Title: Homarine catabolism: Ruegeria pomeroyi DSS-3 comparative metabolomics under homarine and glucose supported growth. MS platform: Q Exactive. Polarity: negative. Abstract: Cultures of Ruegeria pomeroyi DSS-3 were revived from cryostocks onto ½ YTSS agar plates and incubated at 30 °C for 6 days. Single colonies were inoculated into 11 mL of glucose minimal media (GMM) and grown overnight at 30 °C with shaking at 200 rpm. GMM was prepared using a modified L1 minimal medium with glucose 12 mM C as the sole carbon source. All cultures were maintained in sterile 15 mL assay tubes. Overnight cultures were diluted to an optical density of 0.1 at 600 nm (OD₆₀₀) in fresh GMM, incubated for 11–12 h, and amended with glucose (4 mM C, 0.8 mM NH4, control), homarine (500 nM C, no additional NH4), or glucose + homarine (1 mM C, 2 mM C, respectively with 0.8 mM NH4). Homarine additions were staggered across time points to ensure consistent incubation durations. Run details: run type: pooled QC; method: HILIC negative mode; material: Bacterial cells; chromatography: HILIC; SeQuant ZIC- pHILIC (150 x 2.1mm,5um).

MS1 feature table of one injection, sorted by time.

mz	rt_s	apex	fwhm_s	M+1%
61.0173	211	1.7e5	1	-
84.9499	212	1.8e5	14	-
66.0085	212	8.8e4	1	-
147.0666	212	8.7e4	3	-
134.0713	212	7.5e4	2	-
96.9835	212	1.1e5	83	-
98.0235	212	8.1e4	112	-
87.0075	213	1.2e5	29	-
61.0011	214	7.4e4	7	-
115.0388	216	7.1e4	19	-
134.8935	216	5.8e4	2	-
61.0165	217	8.8e4	2	-
109.0395	217	3.3e5	5	-
82.9528	219	2.3e5	4	-
61.0174	220	6.0e4	3	-
192.9107	220	9.8e4	78	-
115.0388	221	6.3e4	13	-
96.9761	221	3.4e5	3	-
168.9985	221	7.5e4	18	-
168.0657	221	9.3e4	9	-
66.0085	221	8.0e4	2	-
138.0662	221	7.8e4	1	-
173.9566	222	9.6e4	112	-
214.0812	222	8.5e4	4	-
61.0166	222	1.1e5	3	-
96.9588	224	8.5e4	3	-
102.0548	225	7.2e4	4	-
61.0166	225	1.5e5	2	-
214.0807	225	8.1e4	2	-
194.9391	226	7.6e4	118	-
61.0163	227	9.5e4	2	-
131.0352	227	7.2e4	3	-
102.0548	228	8.0e4	15	-
195.9051	228	2.7e5	110	-
118.9257	228	9.6e4	41	-
214.0811	229	7.1e4	2	-
163.0754	229	7.1e4	6	-
61.0166	229	1.3e5	1	-
207.0656	230	3.4e5	6	14
61.0164	232	8.7e4	2	-
103.0388	232	2.3e5	6	-
122.0347	233	6.6e4	4	-
292.8913	233	6.5e4	14	-
214.0811	233	6.8e4	3	-
120.0555	234	2.0e5	3	-
145.0509	234	1.8e5	3	-
171.0667	234	9.4e4	2	-
147.0666	234	9.3e4	4	-
107.0432	234	1.9e5	3	-
130.0399	234	1.5e5	3	-
133.0509	234	1.4e5	3	-
150.0662	234	1.1e5	3	-
144.0556	234	7.2e4	3	-
90.0085	234	6.7e4	3	-
93.0081	234	6.3e4	3	-
161.0824	234	5.9e4	1	-
177.0772	234	5.6e4	3	-
198.0777	234	5.6e4	2	-
96.9835	235	1.0e5	25	-
61.0165	235	1.2e5	2	-
118.0398	235	1.0e5	2	-
131.0352	235	8.6e4	1	-
157.0509	235	6.9e4	1	-
186.0777	235	6.5e4	2	-
66.0085	235	8.3e4	1	-
177.0773	235	6.1e4	1	-
121.0395	235	5.7e4	5	-
154.9463	236	3.1e5	111	-
101.0232	236	7.7e4	44	-
61.0173	237	1.2e5	1	-
232.9241	239	1.0e5	61	-
273.8830	239	6.0e4	49	-
115.0752	240	1.2e5	156	-
174.9538	240	6.7e4	35	-
61.0165	241	1.6e5	1	-
196.9027	241	7.8e4	32	-
163.0615	241	1.4e5	1	-
66.0085	241	1.3e5	1	-
61.0007	241	1.0e5	5	-
138.0661	241	9.6e4	1	-
159.0665	241	9.3e4	1	-
111.0187	241	8.2e4	15	-
310.9018	242	7.4e4	46	-
350.8603	242	5.8e4	40	-
100.9448	242	1.4e5	10	-
61.0166	244	1.2e5	2	-
82.0398	245	3.6e5	4	-
65.0132	245	3.0e5	3	-
92.0241	245	2.8e5	4	-
145.0509	245	2.6e5	1	-
105.0445	245	1.9e5	3	-
110.0347	245	1.7e5	2	-
68.0129	245	1.6e5	4	-
133.0509	245	1.4e5	1	-
163.0615	245	1.4e5	1	-
134.0348	245	1.3e5	4	-
136.0504	245	1.3e5	4	-
148.0505	245	1.3e5	2	-
112.9843	245	1.3e5	16	-
66.0083	245	1.2e5	1	-
122.0348	245	1.2e5	1	-
118.0398	245	1.2e5	4	-
147.0665	245	1.2e5	2	-
157.0509	245	1.0e5	1	-
107.0238	245	1.0e5	1	-
99.0187	245	1.0e5	23	-
186.0776	245	9.6e4	1	-
95.0238	245	9.5e4	4	-
108.0190	245	9.3e4	1	-
108.0554	245	8.8e4	3	-
177.0772	245	7.5e4	1	-
93.0081	245	6.9e4	2	-
90.0085	245	6.5e4	2	-
144.0556	245	6.3e4	3	-
121.0507	246	1.6e5	2	-
131.0352	246	1.2e5	1	-
159.0666	246	1.0e5	2	-
111.0551	246	9.7e4	4	-
66.0085	246	8.2e4	3	-
146.0713	246	5.7e4	1	-
61.0173	246	1.2e5	1	-
134.8935	246	7.1e4	39	-
61.0167	247	1.0e5	5	-
112.9843	249	1.3e5	44	-
107.0355	249	1.7e5	2	-
61.0165	250	1.0e5	2	-
61.1154	250	7.8e4	2	-
66.0084	250	7.4e4	2	-
117.9274	251	2.5e5	13	-
143.1067	252	9.1e4	227	-
61.0172	253	1.9e5	2	-
93.0333	253	6.7e4	31	-
96.9761	254	3.6e5	4	-
61.0165	254	2.2e5	2	-
61.0359	256	5.5e4	3	-
96.9761	256	3.5e5	1	-
145.0509	256	1.5e5	3	-
107.0431	256	1.3e5	3	-
163.0615	256	9.6e4	3	-
107.0431	258	1.4e5	1	-
121.0507	258	1.3e5	1	-
136.0505	258	1.0e5	1	-
147.0665	258	9.2e4	1	-
66.0085	258	8.7e4	2	-
122.0348	258	6.4e4	1	-
159.0666	258	5.7e4	2	-
235.9531	259	2.7e5	29	-
146.9649	259	1.9e5	22	-
61.0166	259	1.5e5	2	-
135.0964	260	6.0e4	28	-
63.9912	260	1.2e5	22	-
85.0282	260	1.1e5	95	-
61.1154	260	5.7e4	5	-
105.0445	262	1.2e5	6	-
61.0170	262	1.1e5	6	-
107.0238	262	6.6e4	6	-
126.9039	262	8.8e4	19	-
161.9126	263	1.5e5	15	-
91.0289	263	2.9e5	7	-
132.0556	263	2.5e5	7	10
82.0398	263	2.3e5	3	-
145.0509	263	1.9e5	2	-
133.0508	263	1.1e5	6	-
130.0399	263	1.1e5	1	-
134.0348	263	9.9e4	3	-
131.0352	263	9.8e4	6	-
65.9973	263	9.7e4	4	-
171.0667	263	8.1e4	4	-
157.0509	263	7.4e4	4	-
180.0935	264	1.3e5	34	15
214.0810	264	8.8e4	5	-
134.8935	264	7.1e4	11	-
180.0895	264	6.4e4	23	-
96.9761	265	3.5e5	2	-
82.0397	266	2.3e5	1	-
163.0615	266	8.7e4	3	-
117.9274	266	2.5e5	9	-
61.0167	266	1.7e5	1	-
61.0164	268	1.1e5	1	-
61.0169	269	1.7e5	2	-
107.0355	269	2.5e5	2	-
313.9308	269	1.5e5	33	-
134.8935	269	7.0e4	11	-
159.0666	269	6.4e4	4	-
96.9761	270	3.6e5	2	-
105.0445	270	9.8e4	4	-
178.0803	271	6.6e4	27	-
105.0445	272	8.4e4	1	-
82.0479	273	7.0e4	86	-
133.0508	273	1.1e5	2	-
61.0165	274	2.0e5	3	-
96.9761	275	3.6e5	5	-
96.9835	275	9.8e4	31	-
261.0961	276	1.3e5	38	-
132.0556	277	3.0e5	1	9
65.0132	277	2.5e5	1	-
120.0555	277	2.2e5	1	-
92.0241	277	2.1e5	1	-
145.0508	277	1.7e5	1	-
121.0507	277	1.7e5	1	-
